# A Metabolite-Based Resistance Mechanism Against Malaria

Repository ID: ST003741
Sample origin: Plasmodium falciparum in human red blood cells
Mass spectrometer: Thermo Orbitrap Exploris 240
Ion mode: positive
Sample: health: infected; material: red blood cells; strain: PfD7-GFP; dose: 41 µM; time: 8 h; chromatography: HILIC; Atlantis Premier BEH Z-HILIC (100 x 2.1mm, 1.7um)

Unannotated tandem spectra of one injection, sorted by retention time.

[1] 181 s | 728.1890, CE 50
strong (>30%): 476.637 224.075 303.972 220.458

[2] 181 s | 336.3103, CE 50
strong (>30%): 160.273 50.873 332.571 164.656

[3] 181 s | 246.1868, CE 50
strong (>30%): 188.071 102.092 146.060 246.186 108.149

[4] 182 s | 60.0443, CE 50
strong (>30%): 60.044 43.018

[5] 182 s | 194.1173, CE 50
strong (>30%): 135.044 194.118
medium (5-30%): 93.882 58.065 54.892

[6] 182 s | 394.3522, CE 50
strong (>30%): 232.935 68.980 135.886 196.992

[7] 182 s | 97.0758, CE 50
strong (>30%): 97.076
medium (5-30%): 57.638

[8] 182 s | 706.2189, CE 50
strong (>30%): 616.174 253.778 477.571 216.478 85.156

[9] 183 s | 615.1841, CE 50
strong (>30%): 615.184 497.153 556.171 496.151
medium (5-30%): 482.131 557.161 481.129 498.148 93.875 606.421 140.879

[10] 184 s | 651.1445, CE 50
strong (>30%): 615.166 497.144 483.126 498.151 557.164 482.119
medium (5-30%): 541.131 592.133 651.146 542.139 481.116 600.151 616.173 257.064 181.882 312.292

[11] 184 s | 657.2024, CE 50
strong (>30%): 158.708 378.516 172.010 121.731 228.436 110.941 74.005 84.164 126.741 102.624

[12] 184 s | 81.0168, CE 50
strong (>30%): 81.017
medium (5-30%): 48.726

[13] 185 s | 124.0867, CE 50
strong (>30%): 124.039 124.087
medium (5-30%): 124.059 124.076

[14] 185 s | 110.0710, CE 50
strong (>30%): 110.071
medium (5-30%): 42.034 69.045 68.049 72.040

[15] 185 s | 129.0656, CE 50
strong (>30%): 129.066 42.122

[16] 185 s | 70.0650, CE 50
strong (>30%): 70.065
medium (5-30%): 49.404

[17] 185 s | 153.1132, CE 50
strong (>30%): 50.254 79.409 140.657 40.872

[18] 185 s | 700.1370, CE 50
strong (>30%): 265.768 617.186 656.178 116.967

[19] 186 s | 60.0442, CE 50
strong (>30%): 60.044
medium (5-30%): 43.018

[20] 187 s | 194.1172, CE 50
strong (>30%): 135.044 194.118 58.065
medium (5-30%): 149.882

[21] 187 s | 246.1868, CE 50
strong (>30%): 146.060 246.188 102.091 60.081 188.072 121.941

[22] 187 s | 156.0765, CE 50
strong (>30%): 45.624 131.763 139.804

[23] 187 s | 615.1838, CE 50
strong (>30%): 497.157 556.170 615.183 496.150
medium (5-30%): 495.142 498.149 548.977 202.976

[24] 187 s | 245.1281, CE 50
strong (>30%): 245.130 58.065 59.073 81.933
medium (5-30%): 79.960 99.060

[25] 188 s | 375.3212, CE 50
strong (>30%): 217.631 104.487

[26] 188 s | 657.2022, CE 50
strong (>30%): 228.417 102.352 82.044 337.267

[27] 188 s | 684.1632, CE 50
strong (>30%): 521.138 238.045 319.680 299.834 179.074

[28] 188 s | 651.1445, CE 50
strong (>30%): 615.167 498.147 557.167 483.126 497.143 482.119 651.140 542.141
medium (5-30%): 541.131 556.157 264.094 481.115

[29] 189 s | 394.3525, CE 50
strong (>30%): 394.347 55.152 203.810 163.107 56.131

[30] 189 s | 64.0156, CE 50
strong (>30%): 44.477 42.065 56.903 44.876 47.828 52.546 58.767 41.549 49.611 41.721 59.717 49.377 47.253 62.167 45.581 47.132 53.663 49.063

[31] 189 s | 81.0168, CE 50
strong (>30%): 81.017 54.034
medium (5-30%): 57.046

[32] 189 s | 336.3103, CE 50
strong (>30%): 228.423 268.965 207.778 51.412 58.092

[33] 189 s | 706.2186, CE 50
strong (>30%): 616.168 196.809 218.783 606.256

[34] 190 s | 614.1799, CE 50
strong (>30%): 496.154 555.168 614.184 495.145
medium (5-30%): 481.131 466.109 551.413 480.123 494.138 130.107 67.043 296.314

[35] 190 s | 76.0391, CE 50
strong (>30%): 76.039

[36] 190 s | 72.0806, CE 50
strong (>30%): 72.081 44.050

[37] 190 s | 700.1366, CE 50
strong (>30%): 442.362 221.093 554.312 139.999 92.110

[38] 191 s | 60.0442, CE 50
strong (>30%): 60.044 43.018

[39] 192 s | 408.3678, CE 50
strong (>30%): 94.553 139.240 161.593 102.530 108.984 71.397 88.066 149.958 67.161 231.627 53.465 99.635

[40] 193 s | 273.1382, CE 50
strong (>30%): 180.080 167.073 273.141 51.078

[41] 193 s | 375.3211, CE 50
strong (>30%): 268.130 151.939 199.032

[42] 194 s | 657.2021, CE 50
strong (>30%): 85.757 444.023 78.044 69.277 78.694

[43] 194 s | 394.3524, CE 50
strong (>30%): 147.142 67.955 73.698 57.499

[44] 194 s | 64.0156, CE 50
strong (>30%): 54.580 55.661 60.235 42.647

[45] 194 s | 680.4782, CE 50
strong (>30%): 153.597 220.801 110.964 492.537

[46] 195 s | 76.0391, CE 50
strong (>30%): 76.039 42.040 43.671

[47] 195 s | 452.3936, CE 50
strong (>30%): 63.538 122.625 94.539 74.022 90.355 57.337 69.212

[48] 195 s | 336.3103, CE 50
strong (>30%): 111.357 111.019 113.719 114.962 94.568 84.192 74.984 55.522

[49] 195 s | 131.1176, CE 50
strong (>30%): 131.118
medium (5-30%): 70.573

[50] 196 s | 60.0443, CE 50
strong (>30%): 60.044 43.018

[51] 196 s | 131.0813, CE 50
strong (>30%): 44.049
medium (5-30%): 88.076

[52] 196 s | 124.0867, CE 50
strong (>30%): 124.087 69.044

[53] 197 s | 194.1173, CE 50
strong (>30%): 135.044 194.117 58.065 154.173
medium (5-30%): 149.094 110.850

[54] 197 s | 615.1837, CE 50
strong (>30%): 615.183 497.157 556.171 496.151
medium (5-30%): 498.149 482.132 160.947

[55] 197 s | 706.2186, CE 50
strong (>30%): 616.180 557.165 77.845 90.701 384.735

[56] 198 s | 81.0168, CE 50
strong (>30%): 81.017 54.034 40.018
medium (5-30%): 65.994

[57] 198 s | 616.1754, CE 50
strong (>30%): 616.176 557.162 498.150 497.142
medium (5-30%): 483.126 482.117
weak (<5%): 468.101 496.135 481.110

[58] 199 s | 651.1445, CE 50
strong (>30%): 557.163 497.144 615.169 483.128 498.151 541.125 482.119 542.136 496.131 481.112 555.153 556.156 616.182
medium (5-30%): 600.145 366.402

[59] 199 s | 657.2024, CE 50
strong (>30%): 412.635 178.210 69.834 86.193 609.626 77.327

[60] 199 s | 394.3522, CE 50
strong (>30%): 394.349 160.705 384.562 52.647

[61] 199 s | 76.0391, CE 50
strong (>30%): 76.039 42.075 59.050 55.145

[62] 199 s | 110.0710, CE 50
strong (>30%): 110.071 110.061

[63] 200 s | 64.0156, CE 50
strong (>30%): 48.451

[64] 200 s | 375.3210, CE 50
strong (>30%): 112.085 129.993 59.482 319.414 75.687 200.791

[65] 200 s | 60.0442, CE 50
strong (>30%): 60.044 43.018
weak (<5%): 44.049

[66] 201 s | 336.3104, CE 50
strong (>30%): 130.320 53.620 78.719 100.076 78.194 77.270

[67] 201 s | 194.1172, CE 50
strong (>30%): 135.044 194.118 58.065
medium (5-30%): 155.669 152.223 141.531 60.646 44.569

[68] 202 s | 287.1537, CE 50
strong (>30%): 180.081 177.068 150.162
medium (5-30%): 71.049

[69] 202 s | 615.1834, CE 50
strong (>30%): 615.184 556.168 497.157 496.153
medium (5-30%): 498.155 482.129 172.094 141.135 170.072

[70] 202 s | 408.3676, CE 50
strong (>30%): 110.325 94.501 60.548 74.459 313.156

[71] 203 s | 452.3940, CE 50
strong (>30%): 418.762 109.763 166.658 140.586 323.999

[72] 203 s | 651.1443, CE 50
strong (>30%): 615.165 497.142 498.152 483.124 557.164 482.121 651.145 541.132
medium (5-30%): 556.154 472.833 542.137 282.143 71.963

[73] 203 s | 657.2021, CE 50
strong (>30%): 508.257 140.025 204.812 82.025 482.105 83.051

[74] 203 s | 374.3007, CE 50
strong (>30%): 53.031 71.516 278.326 179.296
